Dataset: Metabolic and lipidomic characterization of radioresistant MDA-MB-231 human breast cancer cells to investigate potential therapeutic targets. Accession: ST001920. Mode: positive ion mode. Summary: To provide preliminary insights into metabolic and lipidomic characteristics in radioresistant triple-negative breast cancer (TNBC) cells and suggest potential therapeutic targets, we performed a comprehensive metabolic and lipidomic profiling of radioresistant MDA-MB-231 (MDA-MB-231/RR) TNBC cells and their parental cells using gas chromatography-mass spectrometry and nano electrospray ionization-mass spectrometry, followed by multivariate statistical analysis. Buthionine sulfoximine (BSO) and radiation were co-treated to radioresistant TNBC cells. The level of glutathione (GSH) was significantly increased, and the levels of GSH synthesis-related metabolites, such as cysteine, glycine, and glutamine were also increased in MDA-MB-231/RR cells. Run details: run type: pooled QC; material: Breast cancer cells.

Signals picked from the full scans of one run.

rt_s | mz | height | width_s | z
115 | 595.2 | 1.5e4 | 2 | -
115 | 600.0 | 1.5e4 | 2 | -
115 | 599.7 | 1.5e4 | 2 | -
115 | 840.6 | 1.5e4 | 2 | -
115 | 630.5 | 1.4e4 | 2 | -
115 | 594.7 | 1.4e4 | 2 | -
115 | 629.2 | 1.4e4 | 3 | -
115 | 625.2 | 1.4e4 | 2 | -
115 | 798.0 | 1.4e4 | 2 | 1
115 | 799.9 | 1.3e4 | 2 | -
115 | 565.1 | 1.3e4 | 4 | -
115 | 594.1 | 1.3e4 | 2 | -
115 | 624.9 | 1.3e4 | 2 | -
115 | 646.5 | 1.3e4 | 2 | -
115 | 608.0 | 1.3e4 | 2 | -
115 | 645.4 | 1.3e4 | 3 | -
115 | 577.1 | 1.3e4 | 2 | -
115 | 640.8 | 1.3e4 | 2 | -
115 | 784.3 | 1.3e4 | 2 | 1
115 | 832.7 | 1.2e4 | 2 | 1
115 | 577.5 | 1.2e4 | 2 | -
115 | 798.9 | 1.2e4 | 2 | -
115 | 593.6 | 1.2e4 | 4 | -
115 | 604.8 | 1.2e4 | 2 | -
115 | 826.6 | 1.2e4 | 2 | -
115 | 607.7 | 1.2e4 | 2 | -
115 | 786.1 | 1.2e4 | 2 | -
115 | 658.6 | 1.2e4 | 2 | -
115 | 782.3 | 1.2e4 | 2 | -
115 | 679.8 | 1.1e4 | 2 | -
115 | 687.1 | 1.1e4 | 2 | -
115 | 647.5 | 1.1e4 | 2 | -
115 | 814.7 | 1.1e4 | 2 | -
117 | 592.1 | 1.6e4 | 1 | -
117 | 800.2 | 1.6e4 | 2 | -
117 | 562.8 | 1.4e4 | 6 | -
117 | 593.2 | 1.3e4 | 2 | -
117 | 704.6 | 1.3e4 | 2 | -
117 | 1034.5 | 1.3e4 | 2 | 1
117 | 676.4 | 1.2e4 | 2 | -
117 | 689.2 | 1.1e4 | 2 | 1
117 | 594.3 | 2.4e4 | 1 | -
117 | 824.9 | 2.3e4 | 2 | 1
117 | 610.0 | 2.3e4 | 2 | -
117 | 600.7 | 2.3e4 | 2 | 1
117 | 578.4 | 2.3e4 | 1 | -
117 | 822.7 | 2.3e4 | 2 | 1
117 | 630.9 | 2.3e4 | 1 | 1
117 | 631.3 | 2.2e4 | 1 | 1
117 | 595.3 | 2.2e4 | 1 | 1
117 | 784.6 | 2.2e4 | 1 | -
117 | 592.9 | 2.2e4 | 1 | 1
117 | 1010.3 | 2.1e4 | 1 | -
117 | 616.9 | 2.1e4 | 2 | -
117 | 823.7 | 2.1e4 | 3 | -
117 | 632.9 | 2.0e4 | 1 | 1
117 | 578.2 | 2.0e4 | 1 | -
117 | 823.5 | 2.0e4 | 2 | -
117 | 608.3 | 2.0e4 | 1 | -
117 | 600.4 | 1.9e4 | 1 | 1
117 | 626.9 | 1.9e4 | 1 | 1
117 | 598.8 | 1.9e4 | 1 | -
117 | 816.4 | 1.8e4 | 2 | -
117 | 720.2 | 1.7e4 | 1 | 1
117 | 626.5 | 1.7e4 | 2 | 1
117 | 784.3 | 1.7e4 | 1 | -
117 | 677.3 | 1.7e4 | 1 | 1
117 | 627.3 | 1.7e4 | 2 | 1
117 | 799.2 | 1.7e4 | 1 | -
117 | 816.8 | 1.7e4 | 1 | -
117 | 758.7 | 1.6e4 | 1 | -
117 | 799.8 | 1.6e4 | 3 | -
117 | 786.0 | 1.6e4 | 2 | -
117 | 610.8 | 1.6e4 | 2 | -
117 | 628.9 | 1.6e4 | 2 | -
117 | 640.5 | 1.6e4 | 2 | -
117 | 617.6 | 1.6e4 | 2 | -
117 | 591.0 | 1.6e4 | 1 | -
117 | 641.1 | 1.6e4 | 1 | -
117 | 564.3 | 1.6e4 | 2 | -
117 | 825.7 | 1.6e4 | 2 | 1
117 | 806.7 | 1.5e4 | 2 | 1
117 | 814.9 | 1.5e4 | 1 | 1
117 | 832.3 | 1.5e4 | 1 | 1
117 | 815.2 | 1.5e4 | 1 | -
117 | 576.1 | 1.5e4 | 2 | -
117 | 592.5 | 1.5e4 | 1 | -
117 | 643.0 | 1.5e4 | 2 | 1
117 | 633.3 | 1.4e4 | 2 | -
117 | 706.4 | 1.4e4 | 2 | 1
117 | 791.0 | 1.4e4 | 2 | 1
117 | 600.0 | 1.4e4 | 2 | -
117 | 814.6 | 1.4e4 | 1 | 1
117 | 832.1 | 1.4e4 | 2 | -
117 | 629.2 | 1.4e4 | 1 | -
117 | 794.6 | 1.4e4 | 1 | 1
117 | 798.6 | 1.3e4 | 1 | -
117 | 836.7 | 1.3e4 | 2 | 1
117 | 624.7 | 1.3e4 | 2 | -
117 | 598.0 | 1.3e4 | 2 | -
117 | 706.8 | 1.3e4 | 2 | 1
117 | 834.5 | 1.3e4 | 2 | 1
117 | 613.9 | 1.3e4 | 2 | -
117 | 1009.1 | 1.3e4 | 1 | -
117 | 630.1 | 1.3e4 | 2 | -
117 | 796.2 | 1.3e4 | 1 | -
117 | 577.5 | 1.3e4 | 3 | -
117 | 630.6 | 1.3e4 | 2 | -
117 | 599.6 | 1.3e4 | 2 | -
117 | 625.0 | 1.3e4 | 2 | -
117 | 584.6 | 1.3e4 | 1 | -
117 | 832.6 | 1.3e4 | 1 | -
117 | 606.9 | 1.2e4 | 2 | -
117 | 832.8 | 1.2e4 | 2 | -
117 | 607.4 | 1.2e4 | 2 | -
117 | 590.6 | 1.2e4 | 2 | -
117 | 814.4 | 1.2e4 | 1 | -
117 | 758.1 | 1.2e4 | 1 | -
117 | 798.9 | 1.2e4 | 1 | -
117 | 630.4 | 1.2e4 | 2 | -
117 | 607.9 | 1.2e4 | 2 | -
117 | 615.6 | 1.2e4 | 2 | -
117 | 640.8 | 1.2e4 | 1 | -
117 | 644.7 | 1.2e4 | 1 | 1
117 | 768.6 | 1.2e4 | 1 | -
117 | 838.9 | 1.2e4 | 2 | 1
117 | 577.2 | 1.2e4 | 1 | -
117 | 756.5 | 1.2e4 | 1 | -
117 | 687.7 | 1.2e4 | 2 | -
117 | 626.1 | 1.2e4 | 2 | -
117 | 772.9 | 1.2e4 | 2 | -
117 | 840.4 | 1.1e4 | 3 | 1
117 | 812.8 | 1.1e4 | 2 | 1
117 | 623.5 | 1.1e4 | 2 | -
117 | 797.6 | 1.1e4 | 2 | -
117 | 635.4 | 1.1e4 | 1 | -
117 | 719.9 | 1.1e4 | 3 | -
117 | 797.3 | 1.1e4 | 2 | -
117 | 656.8 | 1.1e4 | 1 | -
117 | 637.7 | 1.1e4 | 2 | -
117 | 505.5 | 1.1e4 | 2 | -
117 | 788.9 | 2.4e4 | 1 | -
117 | 805.3 | 2.3e4 | 2 | 1
117 | 821.9 | 1.3e4 | 1 | -
117 | 1014.4 | 1.3e4 | 1 | 1
117 | 810.1 | 1.3e4 | 2 | 1
117 | 834.2 | 1.2e4 | 2 | -
117 | 835.2 | 1.2e4 | 2 | 1
117 | 833.7 | 1.2e4 | 2 | 1
117 | 706.1 | 1.1e4 | 1 | 1
118 | 508.2 | 2.2e4 | 1 | -
118 | 733.3 | 2.1e4 | 1 | 1
118 | 759.8 | 1.6e4 | 1 | -
118 | 1014.1 | 1.6e4 | 1 | 1
118 | 507.2 | 1.5e4 | 2 | -
118 | 612.6 | 1.4e4 | 2 | -
118 | 1009.9 | 1.3e4 | 1 | -
118 | 783.2 | 1.3e4 | 2 | -
118 | 509.5 | 1.3e4 | 2 | -
118 | 611.9 | 1.2e4 | 2 | -
118 | 735.5 | 1.2e4 | 2 | 1
118 | 809.5 | 1.2e4 | 1 | -
118 | 764.0 | 1.1e4 | 1 | -
118 | 761.3 | 2.4e4 | 3 | -
118 | 820.4 | 1.8e4 | 1 | 1
118 | 785.4 | 1.7e4 | 2 | -
118 | 759.2 | 1.6e4 | 2 | -
118 | 600.9 | 1.5e4 | 1 | -
118 | 825.4 | 1.4e4 | 2 | -
118 | 826.4 | 1.4e4 | 1 | 1
118 | 616.6 | 1.3e4 | 2 | -
118 | 810.5 | 1.2e4 | 2 | 1
118 | 595.1 | 2.4e4 | 1 | -
118 | 578.9 | 1.9e4 | 2 | -
118 | 782.7 | 1.8e4 | 1 | 1
118 | 585.5 | 1.7e4 | 2 | -
118 | 784.8 | 1.7e4 | 1 | -
118 | 823.2 | 1.7e4 | 2 | 1
118 | 746.6 | 1.6e4 | 2 | 1
118 | 609.1 | 1.6e4 | 1 | -
